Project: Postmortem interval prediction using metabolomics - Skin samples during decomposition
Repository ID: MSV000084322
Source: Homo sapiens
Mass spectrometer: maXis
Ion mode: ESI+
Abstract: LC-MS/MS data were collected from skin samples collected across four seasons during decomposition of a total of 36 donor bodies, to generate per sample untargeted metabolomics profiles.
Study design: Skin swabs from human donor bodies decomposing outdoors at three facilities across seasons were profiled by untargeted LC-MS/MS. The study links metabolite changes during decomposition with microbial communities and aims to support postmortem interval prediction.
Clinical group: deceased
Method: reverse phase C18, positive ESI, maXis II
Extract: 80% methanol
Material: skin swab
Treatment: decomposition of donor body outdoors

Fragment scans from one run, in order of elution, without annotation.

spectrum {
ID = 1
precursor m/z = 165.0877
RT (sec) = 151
#m/z	I
105.028	17
107.084	13
123.046	21
165.089	100
}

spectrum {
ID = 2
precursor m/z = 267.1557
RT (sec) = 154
#m/z	I
107.084	9
125.036	6
127.074	8
157.093	10
177.077	10
177.162	13
231.110	7
245.070	11
248.128	9
250.113	6
259.107	10
265.137	8
267.154	100
}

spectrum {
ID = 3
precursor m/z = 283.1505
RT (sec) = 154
#m/z	I
97.064	62
139.063	71
178.083	100
195.170	79
207.100	69
209.188	44
225.114	71
247.224	56
256.922	78
265.109	51
265.125	67
265.155	42
266.123	35
266.144	55
}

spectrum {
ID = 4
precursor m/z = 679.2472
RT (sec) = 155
#m/z	I
232.068	5
337.034	5
337.102	51
338.106	18
339.150	4
365.059	10
365.135	100
366.071	4
366.134	23
}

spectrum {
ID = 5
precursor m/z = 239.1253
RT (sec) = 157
#m/z	I
95.084	20
105.036	19
117.077	25
134.097	20
139.096	15
163.072	78
163.106	29
177.106	17
179.068	27
192.085	17
203.146	21
211.951	25
221.084	27
239.123	100
}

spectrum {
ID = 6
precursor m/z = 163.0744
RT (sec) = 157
#m/z	I
105.033	21
105.934	5
131.043	20
163.078	100
}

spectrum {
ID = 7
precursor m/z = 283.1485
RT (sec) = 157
#m/z	I
106.029	10
127.111	18
215.193	22
246.035	15
251.994	14
264.142	25
265.137	21
265.247	48
281.131	11
283.150	100
}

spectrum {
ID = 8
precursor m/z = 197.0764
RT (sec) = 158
#m/z	I
162.089	11
197.077	100
}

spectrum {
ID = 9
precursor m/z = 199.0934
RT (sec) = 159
#m/z	I
125.098	18
143.071	25
165.093	27
167.108	22
181.118	14
183.142	24
199.097	100
}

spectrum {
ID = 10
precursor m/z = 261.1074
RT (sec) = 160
#m/z	I
99.040	7
127.050	8
127.115	10
178.094	5
185.097	8
209.144	16
225.140	10
233.057	7
242.146	10
243.165	10
245.077	7
245.138	6
259.188	8
261.104	100
}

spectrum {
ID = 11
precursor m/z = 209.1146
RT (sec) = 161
#m/z	I
99.044	14
105.036	23
109.100	9
125.096	8
133.100	6
149.057	18
153.090	8
161.096	10
191.147	9
209.114	100
}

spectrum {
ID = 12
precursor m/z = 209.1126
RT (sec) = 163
#m/z	I
105.034	100
105.056	77
123.084	58
149.061	38
149.095	61
150.125	17
167.100	50
181.088	44
197.069	38
}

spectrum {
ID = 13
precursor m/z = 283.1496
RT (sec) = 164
#m/z	I
105.026	24
110.060	26
111.105	22
161.046	35
167.072	23
215.020	20
225.120	20
247.225	20
247.252	23
252.122	16
266.157	18
281.126	34
281.169	20
283.153	100
}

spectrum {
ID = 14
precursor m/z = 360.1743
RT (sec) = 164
#m/z	I
104.983	10
105.029	14
123.023	11
159.084	12
163.037	32
163.074	100
164.074	12
171.081	9
181.021	9
181.047	9
207.026	10
311.135	10
323.230	9
343.155	14
}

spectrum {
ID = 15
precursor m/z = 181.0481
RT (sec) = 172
#m/z	I
123.087	100
}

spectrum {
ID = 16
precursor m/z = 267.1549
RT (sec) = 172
#m/z	I
105.031	5
105.059	6
127.079	5
159.084	7
161.097	6
162.090	6
171.100	7
173.009	6
181.095	5
189.099	8
249.111	87
250.119	9
265.124	11
267.153	100
}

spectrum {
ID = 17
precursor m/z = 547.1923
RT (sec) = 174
#m/z	I
205.045	11
227.128	9
228.782	10
233.052	12
233.068	18
268.155	10
273.990	9
305.137	12
337.099	100
337.159	10
338.115	32
511.071	9
545.174	15
547.188	10
}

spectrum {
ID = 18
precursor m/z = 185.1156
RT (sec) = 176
#m/z	I
107.079	16
125.099	18
151.085	19
185.113	100
}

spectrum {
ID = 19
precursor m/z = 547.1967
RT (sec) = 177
#m/z	I
131.066	15
147.041	16
195.072	17
233.073	17
237.029	15
267.149	44
268.161	13
271.191	18
303.118	17
306.141	13
337.111	100
338.100	17
365.103	15
482.257	15
}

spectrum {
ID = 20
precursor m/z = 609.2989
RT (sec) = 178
#m/z	I
267.155	100
268.162	21
365.137	14
366.133	5
367.119	5
367.186	5
}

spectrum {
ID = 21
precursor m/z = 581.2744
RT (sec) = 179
#m/z	I
167.065	5
263.073	6
265.128	8
265.326	4
267.156	100
268.159	19
337.093	13
479.154	4
578.208	7
579.238	5
}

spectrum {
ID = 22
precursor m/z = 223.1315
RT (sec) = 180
#m/z	I
105.025	9
110.068	10
131.073	8
149.101	6
189.091	9
190.008	13
223.132	100
}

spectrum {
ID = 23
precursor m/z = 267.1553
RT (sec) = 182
#m/z	I
125.096	6
145.063	6
167.082	8
174.995	7
189.092	7
191.044	7
191.073	6
206.099	7
209.113	8
214.964	7
245.052	8
249.100	7
249.140	8
267.156	100
}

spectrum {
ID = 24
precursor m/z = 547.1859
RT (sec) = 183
#m/z	I
163.064	6
166.022	5
181.057	4
233.047	6
233.077	15
254.098	5
269.147	5
283.030	5
307.149	8
321.133	5
323.120	5
337.100	100
338.105	24
365.156	5
}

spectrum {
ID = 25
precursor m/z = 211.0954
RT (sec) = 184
#m/z	I
99.044	5
101.018	9
105.034	40
106.037	15
149.057	100
177.007	9
193.071	9
193.108	6
}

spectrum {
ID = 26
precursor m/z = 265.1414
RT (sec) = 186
#m/z	I
109.105	4
115.935	6
173.038	6
173.058	15
181.128	4
185.125	4
205.055	4
205.087	4
207.140	4
209.087	4
235.085	5
247.161	5
261.061	4
265.138	100
}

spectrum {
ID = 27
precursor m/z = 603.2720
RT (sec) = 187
#m/z	I
95.090	21
105.071	21
163.037	24
181.046	35
261.116	29
273.136	22
280.996	23
337.115	39
365.031	22
365.105	47
365.142	100
366.123	35
378.157	31
441.139	37
}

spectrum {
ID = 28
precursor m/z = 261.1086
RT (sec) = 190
#m/z	I
99.048	10
162.140	10
165.122	11
166.133	10
173.098	8
183.136	7
207.055	7
225.123	8
227.075	11
230.085	8
233.074	7
244.162	7
259.084	8
261.107	100
}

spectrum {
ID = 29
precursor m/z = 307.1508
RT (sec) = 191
#m/z	I
105.035	77
163.119	59
171.120	100
181.130	64
215.030	45
226.159	69
235.096	62
261.045	69
305.137	62
}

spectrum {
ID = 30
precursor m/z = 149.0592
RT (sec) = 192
#m/z	I
105.032	23
149.061	100
}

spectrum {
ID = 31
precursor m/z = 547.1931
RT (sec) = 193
#m/z	I
165.092	4
219.110	5
232.092	5
233.066	14
233.105	9
234.108	4
261.093	5
337.022	6
337.104	100
338.064	7
338.114	27
343.075	4
442.108	4
}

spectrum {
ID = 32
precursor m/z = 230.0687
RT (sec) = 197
#m/z	I
105.004	22
105.031	100
106.042	19
149.059	34
150.063	27
160.990	35
163.030	49
179.004	28
181.044	14
197.011	37
212.102	46
215.024	75
219.009	20
230.069	91
}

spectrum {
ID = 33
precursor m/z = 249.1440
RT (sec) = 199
#m/z	I
105.031	18
107.006	18
191.074	17
191.100	18
203.112	17
209.110	18
231.133	14
231.166	12
240.156	11
249.142	100
}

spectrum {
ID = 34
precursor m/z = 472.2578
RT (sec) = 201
#m/z	I
133.091	20
154.061	21
197.133	22
233.077	100
251.163	52
261.108	93
261.142	24
262.113	23
263.128	31
264.130	30
265.151	35
301.023	24
470.237	21
472.252	25
}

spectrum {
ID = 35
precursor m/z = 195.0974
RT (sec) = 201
#m/z	I
122.102	14
133.086	12
136.112	8
137.101	14
176.151	18
195.097	100
}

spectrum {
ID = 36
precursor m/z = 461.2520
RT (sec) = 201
#m/z	I
133.087	17
143.099	4
177.100	7
178.088	5
179.072	6
233.076	30
233.114	7
246.061	4
249.146	4
251.036	5
251.161	100
252.167	22
261.143	4
354.160	4
}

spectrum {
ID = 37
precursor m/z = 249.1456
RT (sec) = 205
#m/z	I
105.018	3
163.116	6
189.117	5
193.081	5
202.078	3
207.142	5
215.027	7
216.024	4
217.141	2
233.080	4
243.053	3
249.145	100
}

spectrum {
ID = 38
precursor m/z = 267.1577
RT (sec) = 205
#m/z	I
105.035	17
105.063	7
119.090	7
121.026	10
150.062	7
160.979	7
179.001	6
183.101	8
189.124	7
209.116	10
226.105	7
249.064	6
265.135	6
267.154	100
}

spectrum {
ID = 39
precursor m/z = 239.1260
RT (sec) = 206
#m/z	I
84.041	30
95.089	16
105.034	31
123.042	22
125.097	19
149.057	19
163.071	100
164.070	17
165.061	18
167.086	23
178.094	18
221.118	19
221.149	20
223.133	18
}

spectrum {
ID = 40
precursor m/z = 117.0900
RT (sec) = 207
#m/z	I
87.044	23
117.092	100
}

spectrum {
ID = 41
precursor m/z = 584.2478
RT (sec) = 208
#m/z	I
106.032	26
160.990	34
167.070	24
184.069	100
206.088	21
233.076	21
267.158	82
268.078	79
286.053	24
286.097	27
375.137	30
389.098	21
551.244	25
582.340	23
}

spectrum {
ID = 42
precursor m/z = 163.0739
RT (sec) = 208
#m/z	I
91.035	11
105.040	16
135.087	10
142.020	26
163.072	100
}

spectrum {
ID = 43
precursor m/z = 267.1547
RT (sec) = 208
#m/z	I
128.825	4
188.068	8
206.988	4
211.093	5
213.137	5
215.187	3
221.023	5
237.091	4
248.072	4
248.131	3
248.242	5
249.148	13
251.148	3
267.154	100
}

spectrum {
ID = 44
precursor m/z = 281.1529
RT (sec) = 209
#m/z	I
105.074	24
107.050	100
133.067	42
135.083	22
156.058	21
161.085	39
163.111	24
165.040	26
185.147	29
187.112	27
189.081	24
195.011	22
209.053	41
263.158	21
}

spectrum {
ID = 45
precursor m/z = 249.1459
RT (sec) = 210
#m/z	I
99.009	91
105.027	68
161.099	65
169.085	51
179.001	49
229.076	45
231.138	100
}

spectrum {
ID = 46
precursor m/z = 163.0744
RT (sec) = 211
#m/z	I
105.034	100
132.017	13
145.108	21
}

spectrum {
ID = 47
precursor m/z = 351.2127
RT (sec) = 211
#m/z	I
101.061	16
127.078	10
137.042	16
197.012	14
233.082	14
235.051	14
238.080	16
261.045	13
293.181	11
317.181	15
333.198	13
349.168	21
349.199	50
351.209	100
}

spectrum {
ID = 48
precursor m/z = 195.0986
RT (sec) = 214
#m/z	I
95.059	100
104.996	61
105.068	12
163.075	42
177.128	84
}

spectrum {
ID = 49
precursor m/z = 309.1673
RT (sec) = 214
#m/z	I
115.057	16
121.105	16
129.055	19
143.070	15
163.068	22
165.035	18
186.940	17
199.081	15
207.091	19
249.147	19
249.263	15
293.141	26
307.198	24
309.164	100
}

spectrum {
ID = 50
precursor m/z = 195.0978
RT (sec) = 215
#m/z	I
99.044	100
113.098	85
127.112	97
137.091	31
141.001	29
147.050	63
}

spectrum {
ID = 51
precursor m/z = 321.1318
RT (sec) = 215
#m/z	I
95.086	14
154.123	14
167.071	11
175.101	8
202.090	7
220.962	5
229.160	7
232.118	17
233.902	11
255.024	7
265.114	6
303.153	10
319.193	9
321.128	100
}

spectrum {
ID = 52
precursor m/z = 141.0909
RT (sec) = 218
#m/z	I
95.080	61
96.090	34
97.069	21
123.067	38
141.089	100
}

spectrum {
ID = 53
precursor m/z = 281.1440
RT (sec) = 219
#m/z	I
97.023	26
97.103	21
105.035	38
106.027	22
161.058	32
189.125	23
191.044	33
197.016	22
209.106	25
211.071	27
221.046	23
221.131	29
265.130	27
281.143	100
}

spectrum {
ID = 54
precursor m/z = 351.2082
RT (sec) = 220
#m/z	I
125.100	22
132.079	22
137.026	18
161.099	26
176.089	23
211.125	31
237.132	20
245.122	19
287.140	19
301.067	19
317.217	23
349.136	20
349.172	85
349.198	100
}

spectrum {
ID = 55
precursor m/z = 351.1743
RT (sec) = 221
#m/z	I
89.050	27
100.934	27
119.088	45
173.133	34
183.021	27
187.112	38
193.108	33
211.134	41
225.080	28
293.172	28
333.199	30
348.973	30
349.162	100
349.199	86
}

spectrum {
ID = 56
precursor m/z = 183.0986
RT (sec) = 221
#m/z	I
83.067	17
93.070	28
95.091	34
97.966	18
121.092	19
141.964	5
159.928	6
166.086	17
171.059	16
183.100	100
}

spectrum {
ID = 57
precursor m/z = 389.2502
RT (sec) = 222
#m/z	I
97.064	6
111.114	6
141.097	7
191.055	8
207.081	6
288.080	8
307.091	6
308.090	6
337.110	7
338.111	10
351.126	16
369.129	9
387.152	8
389.251	100
}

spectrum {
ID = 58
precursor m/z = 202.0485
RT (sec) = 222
#m/z	I
83.086	15
95.084	14
142.099	16
155.113	13
165.151	11
181.005	8
202.049	100
}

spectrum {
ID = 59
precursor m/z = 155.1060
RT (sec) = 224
#m/z	I
91.050	8
93.068	8
95.085	44
99.047	15
99.079	7
101.056	9
109.073	8
109.104	34
119.083	18
127.110	15
131.970	10
137.079	21
137.101	44
155.110	100
}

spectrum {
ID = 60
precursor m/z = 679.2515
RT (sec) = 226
#m/z	I
335.184	10
337.051	8
337.102	58
338.097	11
365.137	100
365.203	5
366.136	19
}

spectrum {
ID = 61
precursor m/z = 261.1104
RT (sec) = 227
#m/z	I
134.094	5
139.038	6
143.059	5
168.967	5
219.082	5
227.086	7
239.042	4
243.093	6
243.143	7
245.168	2
259.117	5
261.113	100
}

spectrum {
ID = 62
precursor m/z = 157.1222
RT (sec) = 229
#m/z	I
83.048	5
93.074	6
99.072	13
121.074	5
139.110	6
157.120	100
}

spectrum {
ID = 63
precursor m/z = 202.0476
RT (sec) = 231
#m/z	I
155.098	7
169.128	11
179.001	18
185.095	9
202.048	100
}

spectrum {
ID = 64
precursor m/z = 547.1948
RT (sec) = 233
#m/z	I
233.076	11
251.162	6
337.105	100
338.105	20
}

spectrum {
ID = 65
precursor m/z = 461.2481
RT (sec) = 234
#m/z	I
105.039	7
191.021	6
221.112	6
233.075	100
234.080	15
235.137	14
249.088	6
249.151	11
251.157	35
252.164	9
253.065	6
363.099	7
368.122	7
423.273	6
}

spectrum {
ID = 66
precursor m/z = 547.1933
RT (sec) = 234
#m/z	I
233.074	13
335.183	5
337.035	7
337.102	100
337.178	4
338.061	6
338.108	34
339.107	5
}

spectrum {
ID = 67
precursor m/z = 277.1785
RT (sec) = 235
#m/z	I
95.079	83
149.080	90
182.159	62
204.043	100
217.159	90
}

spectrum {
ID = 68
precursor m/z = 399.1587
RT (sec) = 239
#m/z	I
89.061	34
105.033	30
117.065	33
149.059	100
150.066	63
160.978	31
173.137	34
183.103	31
193.079	34
224.126	38
273.100	42
301.160	32
365.194	33
381.237	45
}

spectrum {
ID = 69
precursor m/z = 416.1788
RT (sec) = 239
#m/z	I
123.115	37
143.112	33
149.060	100
191.046	34
234.061	26
260.202	33
268.169	38
270.083	29
275.120	29
361.203	26
370.207	38
379.245	36
398.190	30
399.183	30
}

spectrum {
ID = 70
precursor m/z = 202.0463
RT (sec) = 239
#m/z	I
91.054	13
183.140	13
202.050	100
}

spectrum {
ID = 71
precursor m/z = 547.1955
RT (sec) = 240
#m/z	I
183.100	9
211.037	11
233.078	16
261.104	44
274.117	11
306.164	18
307.186	16
309.208	9
310.183	18
337.102	100
338.114	11
406.123	9
429.126	11
513.277	11
}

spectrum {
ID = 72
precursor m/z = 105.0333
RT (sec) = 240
#m/z	I
105.005	16
105.032	100
105.070	5
105.127	2
}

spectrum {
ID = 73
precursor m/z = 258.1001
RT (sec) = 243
#m/z	I
95.075	23
105.032	100
109.101	46
117.092	30
160.988	61
163.075	84
164.077	70
178.997	38
188.073	29
197.013	28
198.012	37
215.021	84
240.111	45
240.130	43
}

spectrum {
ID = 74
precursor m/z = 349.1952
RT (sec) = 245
#m/z	I
93.070	19
95.057	20
125.102	23
151.095	25
159.120	18
197.144	18
211.135	21
239.088	21
239.130	24
303.169	19
303.248	20
347.146	37
347.232	19
349.194	100
}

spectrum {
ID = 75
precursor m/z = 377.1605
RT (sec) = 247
#m/z	I
160.991	44
183.105	21
197.012	34
197.067	21
215.013	25
226.012	25
258.105	100
259.104	44
295.091	60
313.095	61
319.104	22
357.094	20
375.171	26
375.221	33
}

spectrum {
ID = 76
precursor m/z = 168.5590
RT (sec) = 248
#m/z	I
83.015	33
105.015	32
105.036	100
109.102	20
115.007	29
133.020	27
147.985	27
149.012	20
150.084	32
152.119	16
156.095	8
166.994	25
}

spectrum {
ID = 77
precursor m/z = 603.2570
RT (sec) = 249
#m/z	I
261.107	25
262.112	9
365.135	100
366.138	25
367.140	4
}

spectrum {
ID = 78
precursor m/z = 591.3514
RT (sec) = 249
#m/z	I
105.035	11
137.062	12
151.018	11
167.066	11
235.161	10
259.084	14
261.111	80
261.153	11
275.145	16
353.232	100
354.227	15
355.178	11
485.341	11
555.304	11
}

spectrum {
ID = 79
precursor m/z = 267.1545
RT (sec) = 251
#m/z	I
123.030	11
147.070	13
165.123	13
169.088	7
177.010	7
183.132	8
197.117	7
205.203	5
208.136	7
230.125	5
231.133	5
249.136	13
263.057	6
267.153	100
}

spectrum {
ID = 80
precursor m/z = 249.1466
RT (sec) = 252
#m/z	I
113.093	8
117.093	4
205.104	3
231.105	4
233.117	5
247.218	4
249.143	100
}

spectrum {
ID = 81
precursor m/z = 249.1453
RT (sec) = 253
#m/z	I
109.059	3
151.145	10
173.055	12
187.146	13
196.999	11
215.018	14
215.130	7
230.954	8
249.143	100
}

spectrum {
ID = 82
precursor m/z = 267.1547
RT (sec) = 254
#m/z	I
95.085	3
112.102	2
118.074	3
121.063	3
123.086	2
161.092	3
170.061	3
236.136	2
249.109	4
249.148	6
251.165	3
264.051	2
265.264	3
267.155	100
}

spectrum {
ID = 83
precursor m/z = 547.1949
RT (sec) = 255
#m/z	I
233.082	19
234.086	4
260.067	5
261.106	5
337.102	100
337.764	4
338.104	22
}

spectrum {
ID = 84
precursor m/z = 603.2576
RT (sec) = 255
#m/z	I
233.077	4
261.106	31
262.121	6
289.084	5
289.137	5
337.101	5
365.136	100
366.136	20
367.132	4
}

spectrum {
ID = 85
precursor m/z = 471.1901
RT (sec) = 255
#m/z	I
201.047	6
201.135	4
205.123	4
233.047	4
233.076	20
259.093	14
260.099	5
261.043	5
261.109	100
262.099	8
262.114	9
417.264	6
469.235	5
471.193	5
}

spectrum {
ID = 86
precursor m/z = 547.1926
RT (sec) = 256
#m/z	I
108.051	6
149.064	6
191.171	5
233.087	23
275.169	7
323.093	5
323.188	5
337.104	100
338.108	34
339.100	6
339.136	6
347.149	5
500.478	5
528.333	5
}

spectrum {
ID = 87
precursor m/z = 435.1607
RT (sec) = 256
#m/z	I
97.103	7
125.094	9
171.099	8
189.111	19
227.127	60
245.092	11
245.138	100
246.143	14
377.156	7
397.223	13
415.229	40
416.240	12
433.222	8
433.250	9
}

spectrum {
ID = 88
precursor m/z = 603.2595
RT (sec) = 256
#m/z	I
259.089	15
260.091	7
261.106	22
262.108	6
337.092	5
365.137	100
366.138	14
}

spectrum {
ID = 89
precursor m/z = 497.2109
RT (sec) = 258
#m/z	I
197.061	5
244.121	5
257.111	6
259.091	35
260.087	12
261.110	100
262.112	13
289.144	8
356.149	5
359.085	5
383.163	5
437.158	7
494.264	5
495.283	5
}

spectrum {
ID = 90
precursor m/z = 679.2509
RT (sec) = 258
#m/z	I
337.104	52
338.107	6
365.040	4
365.135	100
365.184	4
366.134	18
367.129	7
}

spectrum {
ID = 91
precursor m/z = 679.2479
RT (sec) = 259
#m/z	I
337.100	45
338.100	5
365.033	4
365.133	100
366.140	23
}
